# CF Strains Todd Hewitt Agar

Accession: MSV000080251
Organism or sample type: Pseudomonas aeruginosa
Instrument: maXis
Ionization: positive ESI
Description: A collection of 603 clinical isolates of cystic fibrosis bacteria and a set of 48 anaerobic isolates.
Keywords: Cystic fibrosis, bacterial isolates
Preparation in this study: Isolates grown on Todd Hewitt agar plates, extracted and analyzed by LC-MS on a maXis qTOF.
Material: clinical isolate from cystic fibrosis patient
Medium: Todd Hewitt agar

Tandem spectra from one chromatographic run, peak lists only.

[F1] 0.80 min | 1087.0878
mz:120.0749 y:5
mz:166.0851 y:20
mz:230.1011 y:5
mz:235.0853 y:5
mz:261.0802 y:5
mz:340.1479 y:5
mz:340.2015 y:4
mz:344.0969 y:5
mz:390.2376 y:5
mz:491.2154 y:5
mz:708.5513 y:5
mz:841.2277 y:5
mz:921.8550 y:5
mz:922.0089 y:100
mz:923.0145 y:30
mz:927.2225 y:6

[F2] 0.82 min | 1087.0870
mz:120.0784 y:3
mz:164.0927 y:3
mz:166.0858 y:24
mz:167.0844 y:5
mz:332.2022 y:5
mz:340.2029 y:4
mz:446.2457 y:4
mz:478.6528 y:4
mz:487.1613 y:4
mz:600.2144 y:3
mz:921.8854 y:5
mz:922.0089 y:100
mz:922.5101 y:3
mz:922.8635 y:4
mz:923.0104 y:35
mz:923.1075 y:6
mz:924.0115 y:7

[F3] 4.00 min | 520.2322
mz:116.0713 y:18
mz:120.0844 y:23
mz:131.9869 y:15
mz:136.0797 y:21
mz:199.0760 y:15
mz:224.0831 y:15
mz:229.1537 y:40
mz:229.1765 y:14
mz:251.0888 y:14
mz:261.1223 y:27
mz:282.1227 y:14
mz:288.1346 y:14
mz:337.2220 y:30
mz:338.6561 y:16
mz:368.1788 y:15
mz:382.1861 y:16
mz:391.6778 y:43
mz:392.1803 y:20
mz:394.1932 y:27
mz:399.1853 y:18
mz:415.1356 y:15
mz:430.1920 y:29
mz:430.6852 y:20
mz:438.7035 y:27
mz:439.2063 y:15
mz:454.1993 y:32
mz:462.7239 y:20
mz:463.2075 y:32
mz:463.7055 y:46
mz:475.7263 y:100
mz:476.2277 y:61
mz:476.7311 y:25
mz:497.7167 y:19
mz:511.7184 y:56
mz:512.2180 y:90
mz:520.2310 y:76

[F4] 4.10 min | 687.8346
mz:116.0649 y:9
mz:183.1451 y:10
mz:197.1238 y:13
mz:202.1562 y:9
mz:212.1033 y:13
mz:213.1151 y:9
mz:217.0790 y:18
mz:229.1543 y:100
mz:230.1119 y:10
mz:230.1560 y:22
mz:247.1162 y:10
mz:288.1160 y:10
mz:312.1909 y:20
mz:326.2003 y:10
mz:327.2139 y:10
mz:331.1887 y:9
mz:341.1755 y:10
mz:360.1855 y:11
mz:364.2328 y:18
mz:368.1939 y:9
mz:422.8505 y:9
mz:439.2917 y:13
mz:440.2547 y:28
mz:461.2899 y:12
mz:481.7068 y:10
mz:502.7968 y:9
mz:516.2177 y:11
mz:525.4181 y:15
mz:535.3067 y:11
mz:536.3019 y:13
mz:566.3604 y:10
mz:572.2943 y:11
mz:622.3030 y:9
mz:643.8148 y:10
mz:672.3867 y:9
mz:685.3669 y:24

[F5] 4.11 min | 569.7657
mz:113.8688 y:16
mz:116.0684 y:22
mz:120.0876 y:16
mz:147.0756 y:21
mz:183.1482 y:18
mz:187.1054 y:15
mz:199.1280 y:17
mz:211.1419 y:24
mz:213.1578 y:28
mz:226.1186 y:17
mz:229.1529 y:22
mz:230.1101 y:15
mz:244.1232 y:17
mz:247.1129 y:18
mz:308.1519 y:18
mz:327.2069 y:16
mz:337.2149 y:22
mz:341.6789 y:16
mz:343.2008 y:19
mz:351.1693 y:17
mz:360.1893 y:37
mz:361.1885 y:23
mz:394.2146 y:17
mz:438.7035 y:28
mz:441.2087 y:29
mz:441.8053 y:16
mz:475.7265 y:18
mz:512.7482 y:16
mz:515.2429 y:16
mz:525.2668 y:48
mz:525.7665 y:25
mz:526.7684 y:17
mz:547.2904 y:16
mz:561.2414 y:37
mz:561.7526 y:48
mz:569.7669 y:100

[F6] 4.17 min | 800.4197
mz:127.1672 y:8
mz:129.1069 y:8
mz:169.1318 y:9
mz:185.1266 y:22
mz:195.1089 y:9
mz:196.1196 y:9
mz:197.1273 y:10
mz:199.1037 y:8
mz:199.1443 y:11
mz:213.1213 y:22
mz:213.7976 y:9
mz:217.1243 y:13
mz:227.1003 y:32
mz:229.1168 y:10
mz:244.1300 y:9
mz:245.1275 y:10
mz:259.8678 y:8
mz:310.1769 y:12
mz:344.1812 y:100
mz:345.1850 y:22
mz:359.1452 y:7
mz:359.6728 y:8
mz:383.2202 y:10
mz:391.1992 y:16
mz:392.1975 y:11
mz:444.1190 y:7
mz:457.2429 y:13
mz:461.2425 y:7
mz:491.2516 y:13
mz:587.3175 y:17
mz:588.3033 y:25
mz:589.3137 y:21
mz:656.8130 y:7
mz:670.3199 y:7
mz:798.3955 y:7
mz:800.4083 y:22

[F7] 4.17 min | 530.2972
mz:87.1025 y:14
mz:102.0763 y:14
mz:114.0923 y:15
mz:120.0837 y:16
mz:127.0862 y:44
mz:155.0807 y:58
mz:156.0823 y:12
mz:162.0861 y:13
mz:166.0788 y:13
mz:166.1044 y:14
mz:185.1264 y:33
mz:185.1626 y:19
mz:186.1305 y:13
mz:195.1547 y:13
mz:197.8075 y:12
mz:199.0704 y:25
mz:199.1293 y:16
mz:229.1526 y:100
mz:230.1526 y:14
mz:240.1736 y:14
mz:242.1452 y:17
mz:245.1263 y:15
mz:278.1202 y:14
mz:284.1967 y:20
mz:285.9925 y:13
mz:302.1482 y:15
mz:302.2015 y:13
mz:354.1446 y:14
mz:364.8184 y:13
mz:368.2246 y:12
mz:387.7015 y:15
mz:399.2053 y:13
mz:413.2948 y:13
mz:460.7487 y:13
mz:465.2359 y:13
mz:479.2711 y:13

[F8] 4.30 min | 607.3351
mz:106.0444 y:3
mz:136.0748 y:3
mz:142.0825 y:3
mz:183.1503 y:4
mz:184.1086 y:6
mz:185.1626 y:3
mz:195.1104 y:3
mz:213.0844 y:10
mz:213.1584 y:8
mz:214.1589 y:5
mz:217.1328 y:4
mz:229.1459 y:3
mz:230.1127 y:100
mz:231.1157 y:5
mz:244.1353 y:3
mz:245.1274 y:6
mz:252.1264 y:6
mz:256.1161 y:4
mz:261.0999 y:4
mz:261.1234 y:4
mz:263.1364 y:5
mz:337.2255 y:13
mz:338.2200 y:4
mz:360.1874 y:5
mz:365.2178 y:12
mz:376.2188 y:8
mz:388.1829 y:5
mz:422.7405 y:4
mz:478.2701 y:4
mz:479.2800 y:4
mz:512.2861 y:4
mz:574.2628 y:4
mz:576.2654 y:3
mz:581.3510 y:5
mz:591.3342 y:5
mz:594.3279 y:15

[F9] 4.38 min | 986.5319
mz:136.0788 y:12
mz:199.1769 y:11
mz:236.1413 y:12
mz:242.1265 y:11
mz:263.1476 y:12
mz:273.1194 y:11
mz:312.1517 y:11
mz:360.1877 y:26
mz:361.1886 y:19
mz:363.1230 y:11
mz:365.2195 y:32
mz:383.2278 y:23
mz:418.1545 y:11
mz:459.2581 y:16
mz:480.2802 y:100
mz:481.2809 y:26
mz:483.0559 y:11
mz:603.3132 y:11
mz:609.3406 y:12
mz:613.6107 y:12
mz:627.3491 y:20
mz:628.3602 y:13
mz:661.3563 y:12
mz:671.3923 y:12
mz:724.4017 y:31
mz:725.4166 y:17
mz:727.4111 y:11
mz:774.5961 y:12
mz:810.2231 y:15
mz:838.8143 y:16
mz:871.4656 y:26
mz:875.4902 y:11
mz:921.9937 y:12
mz:928.4312 y:11
mz:964.0158 y:11
mz:986.5355 y:74

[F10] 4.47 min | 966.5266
mz:106.0467 y:8
mz:175.8511 y:10
mz:197.1342 y:11
mz:224.1337 y:7
mz:227.2396 y:8
mz:263.1358 y:7
mz:273.2385 y:8
mz:314.8903 y:9
mz:328.1605 y:7
mz:332.1700 y:7
mz:344.1895 y:9
mz:360.1404 y:8
mz:360.1941 y:100
mz:361.1936 y:34
mz:362.1970 y:7
mz:423.1941 y:8
mz:440.2539 y:7
mz:478.2576 y:8
mz:482.1084 y:9
mz:508.2795 y:24
mz:508.3283 y:10
mz:559.3217 y:7
mz:566.7604 y:8
mz:608.3356 y:11
mz:609.3636 y:11
mz:628.1987 y:8
mz:630.2881 y:7
mz:631.2117 y:8
mz:633.2311 y:8
mz:657.6742 y:9
mz:747.0386 y:7
mz:766.3085 y:8
mz:805.6916 y:10
mz:831.6160 y:7
mz:927.6534 y:7
mz:962.5107 y:8

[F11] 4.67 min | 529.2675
mz:116.0620 y:9
mz:127.0855 y:11
mz:129.1036 y:9
mz:130.0643 y:9
mz:131.0704 y:12
mz:141.9332 y:10
mz:147.1094 y:17
mz:155.0845 y:11
mz:158.0620 y:10
mz:171.0886 y:10
mz:172.0990 y:9
mz:173.2143 y:9
mz:178.0194 y:9
mz:185.0577 y:10
mz:199.9156 y:10
mz:202.1083 y:12
mz:207.0671 y:9
mz:227.1170 y:96
mz:227.1527 y:9
mz:228.1231 y:27
mz:229.1543 y:34
mz:239.0800 y:9
mz:255.1120 y:100
mz:255.8934 y:10
mz:256.1158 y:22
mz:257.1169 y:14
mz:259.1409 y:12
mz:283.1091 y:50
mz:293.1096 y:9
mz:316.0767 y:9
mz:392.1869 y:9
mz:393.2915 y:10
mz:397.1848 y:10
mz:421.1151 y:9
mz:486.0931 y:9
mz:496.2747 y:9

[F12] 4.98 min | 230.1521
mz:52.0075 y:8
mz:87.8631 y:5
mz:92.0580 y:6
mz:96.9331 y:5
mz:98.9768 y:9
mz:99.0049 y:10
mz:105.0298 y:8
mz:108.9965 y:6
mz:113.9644 y:7
mz:117.0064 y:8
mz:117.0644 y:5
mz:118.9150 y:8
mz:120.0427 y:7
mz:124.0217 y:7
mz:128.0612 y:5
mz:130.0633 y:15
mz:132.0488 y:9
mz:144.0399 y:8
mz:146.0554 y:7
mz:149.0229 y:8
mz:158.0584 y:14
mz:159.0208 y:9
mz:159.0666 y:100
mz:160.0710 y:16
mz:160.1761 y:5
mz:167.0719 y:6
mz:168.0803 y:7
mz:169.0770 y:6
mz:172.0716 y:36
mz:173.0799 y:6
mz:174.0900 y:6
mz:184.0759 y:50
mz:186.0874 y:8
mz:199.0707 y:8
mz:230.1532 y:17

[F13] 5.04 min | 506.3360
mz:103.0629 y:29
mz:110.0742 y:30
mz:126.0578 y:24
mz:148.1117 y:28
mz:169.0949 y:29
mz:175.0402 y:28
mz:176.0674 y:32
mz:178.0115 y:38
mz:214.1611 y:32
mz:223.0548 y:40
mz:223.1260 y:29
mz:277.1266 y:39
mz:300.9519 y:31
mz:319.1271 y:26
mz:326.9913 y:32
mz:329.9493 y:31
mz:337.0903 y:27
mz:343.1658 y:25
mz:364.1658 y:34
mz:372.1337 y:24
mz:377.1241 y:35
mz:379.9320 y:33
mz:387.7212 y:27
mz:390.0027 y:29
mz:390.0302 y:29
mz:391.1578 y:31
mz:398.9892 y:26
mz:407.1749 y:30
mz:414.6904 y:34
mz:415.2676 y:42
mz:438.1194 y:26
mz:439.9605 y:24
mz:459.1842 y:24
mz:461.2867 y:28
mz:504.5149 y:28
mz:506.3337 y:100

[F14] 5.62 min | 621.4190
mz:175.0322 y:10
mz:204.0772 y:8
mz:229.1525 y:12
mz:257.0267 y:9
mz:266.9593 y:9
mz:276.1214 y:8
mz:291.1559 y:11
mz:299.1267 y:10
mz:302.9315 y:11
mz:312.9883 y:9
mz:348.9302 y:8
mz:349.2013 y:13
mz:353.9576 y:10
mz:357.1625 y:8
mz:368.9688 y:8
mz:385.1302 y:8
mz:386.1843 y:13
mz:409.4805 y:8
mz:413.0321 y:11
mz:426.9114 y:8
mz:432.0074 y:11
mz:432.9045 y:9
mz:452.9899 y:9
mz:454.4296 y:12
mz:455.9931 y:11
mz:457.1798 y:11
mz:458.9242 y:9
mz:471.1544 y:9
mz:477.9828 y:9
mz:485.9485 y:9
mz:501.5675 y:11
mz:508.2097 y:9
mz:540.0087 y:8
mz:558.0511 y:11
mz:605.4247 y:8
mz:621.4167 y:100

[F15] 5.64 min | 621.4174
mz:90.9151 y:8
mz:123.1133 y:9
mz:136.9358 y:9
mz:137.0242 y:9
mz:149.0094 y:10
mz:153.1841 y:8
mz:176.0699 y:8
mz:209.1433 y:9
mz:226.0156 y:7
mz:226.9580 y:7
mz:244.8750 y:7
mz:282.8611 y:9
mz:323.1561 y:8
mz:326.1039 y:11
mz:330.1802 y:10
mz:331.1618 y:8
mz:383.8087 y:7
mz:390.2184 y:7
mz:413.9820 y:8
mz:414.9898 y:7
mz:421.7762 y:11
mz:433.9391 y:7
mz:437.0214 y:10
mz:438.1733 y:7
mz:442.5075 y:7
mz:447.9605 y:7
mz:450.9654 y:8
mz:460.0021 y:8
mz:471.1414 y:9
mz:493.8905 y:8
mz:509.1332 y:7
mz:540.0065 y:8
mz:558.0389 y:8
mz:561.3404 y:8
mz:591.8691 y:9
mz:621.4207 y:100

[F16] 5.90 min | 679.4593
mz:133.0993 y:10
mz:137.1290 y:11
mz:149.0106 y:9
mz:161.0224 y:10
mz:162.0431 y:11
mz:230.0110 y:8
mz:231.0493 y:13
mz:257.0682 y:9
mz:269.0813 y:11
mz:280.9954 y:8
mz:286.9684 y:11
mz:344.1454 y:12
mz:397.9217 y:9
mz:413.1656 y:10
mz:417.1431 y:7
mz:422.0826 y:8
mz:424.0330 y:11
mz:431.9414 y:9
mz:441.8806 y:9
mz:446.9935 y:10
mz:450.9656 y:11
mz:451.1261 y:9
mz:453.1762 y:8
mz:460.6933 y:17
mz:484.3548 y:8
mz:493.9172 y:10
mz:502.4897 y:11
mz:508.9405 y:7
mz:526.4854 y:9
mz:527.0100 y:9
mz:542.2377 y:9
mz:562.9667 y:10
mz:567.2339 y:9
mz:598.6060 y:13
mz:637.0187 y:9
mz:679.4626 y:100

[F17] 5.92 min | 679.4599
mz:151.0143 y:12
mz:166.0556 y:8
mz:168.0675 y:9
mz:176.0593 y:12
mz:193.9955 y:13
mz:199.1713 y:11
mz:262.0288 y:10
mz:272.1780 y:10
mz:328.3873 y:12
mz:331.1525 y:9
mz:343.1317 y:12
mz:344.1414 y:9
mz:354.0284 y:15
mz:354.9379 y:8
mz:368.0604 y:8
mz:384.8374 y:10
mz:397.9689 y:8
mz:412.9551 y:8
mz:420.2627 y:12
mz:422.9690 y:11
mz:423.5048 y:10
mz:425.1714 y:8
mz:434.8504 y:8
mz:438.2231 y:8
mz:453.0489 y:8
mz:467.1498 y:10
mz:489.0030 y:8
mz:498.6687 y:9
mz:513.2455 y:15
mz:515.0982 y:13
mz:559.3684 y:8
mz:588.0062 y:10
mz:615.1627 y:9
mz:616.2726 y:10
mz:676.0980 y:8
mz:679.4593 y:100

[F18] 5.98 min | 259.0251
mz:69.8913 y:12
mz:80.0741 y:15
mz:82.9818 y:16
mz:93.9982 y:13
mz:107.0481 y:15
mz:119.0080 y:15
mz:121.1012 y:11
mz:130.0664 y:13
mz:130.9203 y:11
mz:131.0013 y:100
mz:132.0463 y:17
mz:134.0066 y:14
mz:134.9934 y:11
mz:147.0732 y:10
mz:149.0141 y:61
mz:150.0193 y:13
mz:154.0736 y:12
mz:159.0674 y:12
mz:163.0213 y:16
mz:166.9098 y:11
mz:166.9783 y:26
mz:167.0235 y:37
mz:168.9785 y:11
mz:172.0781 y:13
mz:173.0861 y:12
mz:174.0971 y:12
mz:175.0628 y:18
mz:176.0620 y:11
mz:176.0937 y:15
mz:188.0733 y:13
mz:191.0497 y:11
mz:193.0387 y:11
mz:200.1011 y:12
mz:207.9949 y:13
mz:239.2429 y:12
mz:247.9643 y:10

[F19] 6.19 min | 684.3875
mz:84.0445 y:11
mz:135.0788 y:16
mz:163.1000 y:13
mz:238.1863 y:11
mz:246.0927 y:12
mz:256.9692 y:12
mz:263.1241 y:11
mz:268.1200 y:9
mz:269.9819 y:16
mz:270.1845 y:100
mz:271.1844 y:24
mz:272.2034 y:8
mz:273.1465 y:10
mz:273.1990 y:8
mz:280.1095 y:12
mz:294.9570 y:8
mz:349.1232 y:8
mz:374.6687 y:11
mz:386.0318 y:9
mz:400.8852 y:10
mz:421.9966 y:10
mz:437.1981 y:37
mz:438.1974 y:9
mz:479.2492 y:8
mz:494.9955 y:9
mz:513.1240 y:8
mz:519.1035 y:9
mz:520.4359 y:8
mz:525.8603 y:11
mz:529.1293 y:11
mz:554.1011 y:9
mz:578.2232 y:10
mz:594.2266 y:8
mz:602.9666 y:11
mz:616.0605 y:9
mz:676.3721 y:9

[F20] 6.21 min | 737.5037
mz:91.8578 y:9
mz:115.0321 y:7
mz:117.0874 y:19
mz:185.1663 y:7
mz:254.2489 y:8
mz:257.1034 y:8
mz:273.0974 y:9
mz:320.1650 y:6
mz:328.8669 y:8
mz:332.1702 y:9
mz:348.9527 y:9
mz:379.9864 y:8
mz:437.1955 y:43
mz:438.1970 y:11
mz:488.9113 y:8
mz:490.8913 y:7
mz:502.0355 y:9
mz:508.3758 y:7
mz:513.4443 y:7
mz:526.0523 y:9
mz:530.6354 y:8
mz:536.8124 y:7
mz:541.3726 y:9
mz:555.1785 y:7
mz:575.8314 y:7
mz:577.0103 y:11
mz:587.0384 y:7
mz:616.2339 y:7
mz:627.0437 y:7
mz:643.1045 y:10
mz:643.1801 y:7
mz:647.0528 y:6
mz:648.0544 y:9
mz:668.8817 y:8
mz:708.4892 y:6
mz:737.5009 y:100

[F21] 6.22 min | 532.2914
mz:132.1035 y:9
mz:133.0642 y:13
mz:152.0643 y:10
mz:159.0959 y:10
mz:187.0430 y:10
mz:188.9564 y:14
mz:212.9614 y:11
mz:242.1391 y:12
mz:249.1273 y:10
mz:250.9662 y:10
mz:296.7011 y:10
mz:296.8723 y:11
mz:316.1794 y:12
mz:316.9576 y:14
mz:317.9980 y:10
mz:319.9836 y:12
mz:332.1847 y:10
mz:344.0128 y:11
mz:344.8023 y:14
mz:347.8322 y:11
mz:364.0369 y:10
mz:367.2527 y:10
mz:369.8593 y:9
mz:369.9970 y:11
mz:376.9119 y:11
mz:380.1375 y:11
mz:386.8372 y:11
mz:395.9494 y:11
mz:405.1558 y:13
mz:436.9719 y:15
mz:437.1898 y:100
mz:438.1971 y:49
mz:438.2569 y:10
mz:439.2005 y:12
mz:462.1865 y:10
mz:485.3048 y:12

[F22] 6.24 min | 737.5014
mz:135.0026 y:12
mz:138.0454 y:8
mz:140.9922 y:9
mz:186.0193 y:9
mz:188.9617 y:12
mz:219.1176 y:10
mz:232.9720 y:12
mz:242.1792 y:9
mz:246.9887 y:14
mz:261.1127 y:10
mz:302.1289 y:9
mz:302.9069 y:11
mz:310.2196 y:9
mz:353.2211 y:9
mz:409.8466 y:9
mz:409.9633 y:11
mz:437.1935 y:13
mz:438.1854 y:18
mz:438.2524 y:10
mz:441.3667 y:8
mz:482.9993 y:10
mz:524.8672 y:12
mz:525.2953 y:9
mz:529.2347 y:10
mz:536.7982 y:9
mz:558.0108 y:15
mz:558.3583 y:9
mz:572.8677 y:9
mz:602.2007 y:9
mz:663.2582 y:10
mz:669.0920 y:8
mz:681.0231 y:9
mz:694.1484 y:9
mz:698.4709 y:9
mz:717.0760 y:10
mz:737.5005 y:100

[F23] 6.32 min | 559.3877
mz:130.0166 y:10
mz:167.0230 y:10
mz:168.9838 y:13
mz:173.1961 y:13
mz:175.0323 y:10
mz:199.9859 y:9
mz:211.9443 y:13
mz:216.8840 y:9
mz:246.1896 y:11
mz:263.1372 y:9
mz:270.1893 y:29
mz:271.2968 y:10
mz:272.1994 y:100
mz:273.2015 y:14
mz:273.9753 y:10
mz:275.0028 y:9
mz:284.1868 y:23
mz:285.2099 y:9
mz:287.1402 y:10
mz:288.1950 y:49
mz:289.1971 y:11
mz:292.1696 y:13
mz:294.1806 y:21
mz:301.0829 y:9
mz:307.0034 y:11
mz:312.1730 y:14
mz:340.8638 y:9
mz:356.9899 y:11
mz:373.1122 y:10
mz:385.0484 y:10
mz:398.0883 y:9
mz:413.9500 y:9
mz:415.2898 y:11
mz:418.9682 y:9
mz:469.3441 y:11
mz:557.4367 y:10

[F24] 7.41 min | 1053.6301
mz:104.9971 y:3
mz:171.1406 y:4
mz:193.0554 y:4
mz:288.8505 y:3
mz:310.3282 y:3
mz:319.1022 y:3
mz:334.2312 y:4
mz:359.2695 y:3
mz:359.2959 y:4
mz:379.1685 y:13
mz:379.2136 y:3
mz:419.2122 y:4
mz:445.0748 y:3
mz:468.9565 y:5
mz:478.2229 y:3
mz:480.8654 y:3
mz:509.8872 y:4
mz:525.2726 y:4
mz:527.3150 y:4
mz:529.3262 y:4
mz:543.2893 y:5
mz:544.2958 y:3
mz:544.4108 y:3
mz:545.2971 y:3
mz:547.2811 y:3
mz:548.8588 y:3
mz:549.3016 y:100
mz:549.4213 y:3
mz:550.3022 y:33
mz:551.3096 y:8
mz:553.3763 y:3
mz:562.3110 y:3
mz:563.2827 y:6
mz:689.3175 y:3
mz:799.4125 y:3
mz:1048.6295 y:3

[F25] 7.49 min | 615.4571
mz:86.9745 y:6
mz:99.1215 y:13
mz:132.1057 y:9
mz:140.0872 y:12
mz:148.1140 y:9
mz:175.8694 y:6
mz:189.0628 y:7
mz:243.0646 y:7
mz:245.0335 y:9
mz:251.1202 y:5
mz:279.2251 y:10
mz:297.0878 y:9
mz:302.1425 y:8
mz:319.0274 y:9
mz:319.2235 y:100
mz:319.2653 y:8
mz:320.2326 y:17
mz:321.2276 y:6
mz:335.1801 y:7
mz:337.1009 y:6
mz:337.2323 y:8
mz:340.1848 y:8
mz:347.0758 y:7
mz:356.0399 y:7
mz:357.1831 y:12
mz:379.1659 y:8
mz:380.1836 y:10
mz:395.1621 y:5
mz:425.3231 y:7
mz:444.2737 y:6
mz:471.1714 y:7
mz:496.1415 y:6
mz:497.1960 y:6
mz:526.2021 y:5
mz:549.2983 y:14
mz:612.3802 y:7

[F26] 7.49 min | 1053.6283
mz:132.0965 y:4
mz:149.0154 y:5
mz:258.7888 y:5
mz:319.2369 y:5
mz:340.1994 y:4
mz:361.2578 y:6
mz:379.1737 y:16
mz:380.1758 y:5
mz:392.9326 y:6
mz:420.2260 y:4
mz:421.2414 y:5
mz:470.3002 y:5
mz:528.2288 y:7
mz:529.3167 y:5
mz:543.5110 y:5
mz:544.6331 y:4
mz:546.3603 y:6
mz:548.2671 y:5
mz:548.7745 y:5
mz:549.0565 y:5
mz:549.2184 y:7
mz:549.3014 y:100
mz:549.3807 y:6
mz:550.3038 y:41
mz:551.3136 y:20
mz:552.2881 y:5
mz:553.3618 y:5
mz:561.2990 y:8
mz:563.2964 y:7
mz:564.2924 y:5
mz:566.9589 y:4
mz:637.2842 y:5
mz:713.3541 y:4
mz:735.2889 y:4
mz:990.3632 y:5
mz:992.2471 y:4

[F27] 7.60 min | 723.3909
mz:90.9739 y:13
mz:135.0027 y:9
mz:140.0661 y:12
mz:158.9580 y:11
mz:168.1579 y:10
mz:215.1087 y:15
mz:251.0384 y:11
mz:273.0415 y:9
mz:302.1393 y:10
mz:310.1706 y:9
mz:315.1233 y:9
mz:345.0237 y:10
mz:355.2191 y:10
mz:362.1806 y:10
mz:396.9586 y:9
mz:448.8615 y:9
mz:463.1158 y:11
mz:481.3058 y:13
mz:505.2429 y:9
mz:512.8047 y:9
mz:515.2114 y:13
mz:524.8126 y:9
mz:525.2245 y:100
mz:526.2365 y:28
mz:527.2338 y:13
mz:546.8255 y:10
mz:547.3184 y:10
mz:553.2582 y:29
mz:554.2517 y:11
mz:578.5176 y:12
mz:579.5513 y:14
mz:660.9719 y:11
mz:685.4350 y:12
mz:686.4332 y:11
mz:718.4928 y:11
mz:723.3880 y:66

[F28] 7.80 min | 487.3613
mz:161.0122 y:10
mz:175.0321 y:10
mz:186.9993 y:11
mz:199.1293 y:6
mz:209.1232 y:5
mz:241.1006 y:6
mz:245.1456 y:5
mz:249.0674 y:8
mz:250.9754 y:10
mz:254.8862 y:8
mz:265.1369 y:11
mz:277.2125 y:6
mz:289.9968 y:8
mz:312.1060 y:5
mz:316.1826 y:8
mz:317.9915 y:9
mz:318.2043 y:7
mz:320.1612 y:7
mz:328.1964 y:12
mz:331.2068 y:6
mz:333.3049 y:10
mz:340.3206 y:4
mz:341.0250 y:8
mz:344.2374 y:8
mz:357.9593 y:7
mz:367.9766 y:9
mz:375.4541 y:8
mz:379.2152 y:8
mz:427.2276 y:8
mz:451.2989 y:7
mz:457.3156 y:7
mz:467.3089 y:7
mz:483.1040 y:6
mz:484.2888 y:6
mz:487.3599 y:100

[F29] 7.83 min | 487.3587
mz:135.0048 y:13
mz:151.1071 y:11
mz:159.0631 y:13
mz:159.0807 y:6
mz:175.0330 y:15
mz:185.0876 y:12
mz:221.0815 y:9
mz:243.2505 y:13
mz:268.8169 y:12
mz:270.9724 y:9
mz:302.9515 y:11
mz:313.3011 y:7
mz:317.2013 y:8
mz:329.1910 y:6
mz:371.1559 y:11
mz:386.9695 y:9
mz:415.2690 y:7
mz:425.8766 y:5
mz:448.3642 y:10
mz:484.3498 y:6
mz:487.3586 y:100

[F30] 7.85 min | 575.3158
mz:86.0961 y:5
mz:104.9917 y:7
mz:131.0066 y:4
mz:136.0138 y:4
mz:149.0238 y:5
mz:163.1456 y:4
mz:165.0836 y:3
mz:189.1065 y:4
mz:191.0304 y:4
mz:192.8343 y:3
mz:215.1017 y:3
mz:215.1308 y:4
mz:216.9130 y:3
mz:221.8981 y:4
mz:226.1260 y:4
mz:233.1155 y:12
mz:234.1202 y:3
mz:243.2289 y:5
mz:259.1183 y:4
mz:261.1768 y:4
mz:275.1443 y:3
mz:297.2831 y:3
mz:333.2903 y:5
mz:347.2646 y:4
mz:370.9224 y:3
mz:379.1695 y:100
mz:379.2326 y:4
mz:380.1738 y:9
mz:380.2610 y:5
mz:381.1674 y:4
mz:382.1746 y:3
mz:382.4505 y:3
mz:388.9861 y:4
mz:515.2606 y:4
mz:573.4812 y:3
mz:575.3242 y:18

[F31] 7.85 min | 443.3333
mz:102.0903 y:9
mz:151.0705 y:12
mz:151.1340 y:10
mz:164.1450 y:11
mz:169.0431 y:8
mz:175.0426 y:8
mz:184.9822 y:7
mz:212.2307 y:6
mz:238.0513 y:9
mz:265.2113 y:11
mz:282.1793 y:8
mz:283.2694 y:11
mz:284.2602 y:7
mz:291.1387 y:11
mz:308.2722 y:6
mz:309.2083 y:6
mz:316.1542 y:10
mz:322.0455 y:16
mz:325.1208 y:10
mz:325.1853 y:14
mz:326.9622 y:6
mz:333.0471 y:9
mz:340.3241 y:11
mz:341.3260 y:11
mz:441.2703 y:4
mz:443.3314 y:100

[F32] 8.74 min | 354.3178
mz:131.0044 y:86
mz:148.0840 y:53
mz:152.9677 y:31
mz:159.0683 y:62
mz:160.0727 y:56
mz:172.0747 y:68
mz:174.0998 y:73
mz:228.1425 y:73
mz:256.1669 y:58
mz:257.1733 y:64
mz:303.1422 y:42
mz:304.9169 y:100

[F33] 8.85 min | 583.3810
mz:87.0421 y:10
mz:107.9694 y:11
mz:115.0704 y:12
mz:133.0992 y:9
mz:174.0421 y:10
mz:176.0304 y:12
mz:176.0681 y:11
mz:184.8850 y:21
mz:208.1384 y:12
mz:211.1262 y:9
mz:226.1292 y:11
mz:239.0831 y:11
mz:239.1610 y:39
mz:240.1599 y:11
mz:283.2564 y:9
mz:283.2893 y:9
mz:284.8138 y:9
mz:291.1695 y:11
mz:300.8138 y:9
mz:305.2398 y:10
mz:311.1577 y:14
mz:313.2064 y:10
mz:326.2391 y:11
mz:343.2608 y:9
mz:348.8931 y:9
mz:358.1776 y:9
mz:361.2202 y:10
mz:385.2172 y:54
mz:385.2785 y:13
mz:386.2190 y:11
mz:414.3061 y:11
mz:421.2516 y:10
mz:437.3214 y:30
mz:437.3748 y:16
mz:441.3416 y:11
mz:583.3802 y:100

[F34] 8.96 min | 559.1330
mz:61.9916 y:5
mz:117.0901 y:5
mz:140.0637 y:5
mz:166.0839 y:5
mz:166.1223 y:7
mz:176.1042 y:5
mz:181.1572 y:5
mz:184.9120 y:8
mz:225.0662 y:5
mz:226.0593 y:5
mz:228.1785 y:7
mz:244.2967 y:5
mz:247.2418 y:6
mz:260.8558 y:5
mz:269.8677 y:5
mz:285.0285 y:5
mz:287.9187 y:7
mz:301.2083 y:100
mz:302.2162 y:12
mz:303.1526 y:7
mz:304.1294 y:6
mz:319.2137 y:5
mz:334.9729 y:5
mz:341.0288 y:5
mz:360.3140 y:5
mz:362.7179 y:5
mz:372.0913 y:5
mz:373.0957 y:5
mz:414.3988 y:6
mz:445.2173 y:5
mz:510.8033 y:7
mz:527.3887 y:6
mz:556.3356 y:5
mz:557.2101 y:6
mz:557.5883 y:6
mz:559.1340 y:10

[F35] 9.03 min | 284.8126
mz:52.0690 y:6
mz:70.9170 y:7
mz:103.0547 y:10
mz:116.0576 y:11
mz:130.0639 y:7
mz:132.0433 y:16
mz:133.0532 y:7
mz:135.1134 y:7
mz:136.0880 y:11
mz:146.0589 y:31
mz:147.0657 y:31
mz:157.8569 y:7
mz:159.0656 y:12
mz:162.0517 y:7
mz:172.0727 y:5
mz:174.0540 y:7
mz:174.9268 y:6
mz:175.0346 y:10
mz:175.0620 y:100
mz:176.0724 y:16
mz:183.0647 y:7
mz:184.0694 y:7
mz:186.0538 y:95
mz:187.0525 y:10
mz:188.0698 y:38
mz:189.0765 y:14
mz:198.0478 y:6
mz:198.0897 y:18
mz:200.0731 y:18
mz:201.0773 y:8
mz:202.0859 y:17
mz:211.1402 y:5
mz:214.0881 y:11
mz:215.0811 y:7
mz:254.0964 y:5
mz:256.2621 y:5

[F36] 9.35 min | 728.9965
mz:80.9447 y:3
mz:117.0922 y:4
mz:146.1082 y:5
mz:177.1348 y:4
mz:215.1438 y:12
mz:233.1908 y:5
mz:244.1728 y:5
mz:319.2075 y:4
mz:339.9287 y:4
mz:354.8561 y:4
mz:393.3983 y:4
mz:402.7307 y:4
mz:435.2368 y:4
mz:494.9962 y:4
mz:513.2148 y:4
mz:577.5120 y:4
mz:581.4168 y:4
mz:587.5444 y:4
mz:590.9465 y:5
mz:591.5303 y:6
mz:592.9246 y:4
mz:603.4117 y:3
mz:622.7950 y:4
mz:628.8622 y:4
mz:658.3685 y:4
mz:684.0672 y:5
mz:685.4363 y:100
mz:685.5631 y:4
mz:685.6382 y:4
mz:686.4403 y:57
mz:686.7422 y:3
mz:687.4398 y:14
mz:688.4524 y:11
mz:694.5159 y:4
mz:725.1213 y:5
mz:725.9965 y:4

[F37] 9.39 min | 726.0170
mz:117.0880 y:12
mz:157.0988 y:5
mz:175.1311 y:8
mz:186.1213 y:6
mz:201.1121 y:4
mz:215.1501 y:11
mz:235.1803 y:5
mz:262.1708 y:4
mz:273.1883 y:6
mz:274.1892 y:4
mz:284.1869 y:5
mz:300.8003 y:4
mz:302.2017 y:5
mz:309.2262 y:5
mz:331.1964 y:4
mz:349.2499 y:4
mz:350.2648 y:5
mz:371.1680 y:5
mz:424.8154 y:5
mz:429.2933 y:4
mz:447.3552 y:5
mz:472.3076 y:6
mz:495.2703 y:5
mz:520.7177 y:4
mz:522.8928 y:4
mz:551.3274 y:4
mz:552.2735 y:7
mz:663.4431 y:7
mz:682.9651 y:5
mz:684.8367 y:6
mz:685.4344 y:100
mz:686.4369 y:59
mz:687.4440 y:18
mz:687.6852 y:5
mz:688.4664 y:6
mz:722.5077 y:5

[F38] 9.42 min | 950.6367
mz:107.0089 y:13
mz:150.0509 y:8
mz:155.0869 y:16
mz:180.9061 y:11
mz:187.0564 y:8
mz:205.9928 y:10
mz:227.0957 y:8
mz:277.9742 y:11
mz:286.1766 y:43
mz:287.1869 y:13
mz:288.1967 y:100
mz:289.1952 y:30
mz:290.2033 y:8
mz:341.2049 y:9
mz:369.8054 y:15
mz:400.2247 y:8
mz:400.7259 y:10
mz:410.8612 y:8
mz:452.7316 y:8
mz:510.6727 y:10
mz:531.6793 y:9
mz:533.4135 y:9
mz:565.6486 y:9
mz:572.6580 y:10
mz:586.0170 y:8
mz:586.3635 y:12
mz:591.6223 y:10
mz:610.7136 y:10
mz:611.0281 y:9
mz:711.0623 y:8
mz:713.4763 y:12
mz:727.2308 y:9
mz:781.0105 y:9
mz:783.5737 y:8
mz:875.5430 y:9
mz:907.0737 y:10

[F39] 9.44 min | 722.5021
mz:87.0450 y:8
mz:95.0825 y:7
mz:117.0911 y:9
mz:161.1333 y:8
mz:184.8877 y:13
mz:213.0106 y:10
mz:230.1074 y:9
mz:242.2833 y:9
mz:247.2449 y:6
mz:256.1892 y:10
mz:267.1640 y:7
mz:284.8082 y:15
mz:288.1920 y:8
mz:303.2287 y:7
mz:314.1006 y:9
mz:331.2467 y:7
mz:342.7601 y:9
mz:350.2720 y:9
mz:384.7558 y:8
mz:405.8921 y:8
mz:407.7726 y:9
mz:432.8342 y:7
mz:490.8249 y:7
mz:527.0601 y:8
mz:548.6212 y:7
mz:551.2969 y:7
mz:577.5161 y:18
mz:579.5156 y:12
mz:590.8154 y:10
mz:663.4572 y:9
mz:664.4513 y:7
mz:685.4333 y:100
mz:686.4351 y:17
mz:687.5023 y:8
mz:695.2330 y:12
mz:720.9299 y:7

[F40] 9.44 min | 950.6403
mz:50.0043 y:8
mz:150.8776 y:7
mz:157.1236 y:9
mz:181.1255 y:8
mz:187.0592 y:11
mz:243.9395 y:8
mz:284.1532 y:7
mz:286.1778 y:44
mz:287.1703 y:10
mz:287.1973 y:13
mz:287.7096 y:7
mz:288.1279 y:7
mz:288.1960 y:100
mz:288.2546 y:11
mz:289.1916 y:33
mz:289.2349 y:12
mz:290.1764 y:10
mz:325.0887 y:9
mz:329.1552 y:8
mz:341.3226 y:9
mz:432.9955 y:8
mz:446.8127 y:7
mz:465.3429 y:7
mz:483.0561 y:7
mz:497.7726 y:7
mz:524.5029 y:7
mz:591.5355 y:9
mz:630.2183 y:7
mz:632.9710 y:7
mz:686.4446 y:14
mz:727.5529 y:7
mz:781.5554 y:11
mz:783.2625 y:10
mz:783.4572 y:8
mz:865.3091 y:7
mz:947.6864 y:10
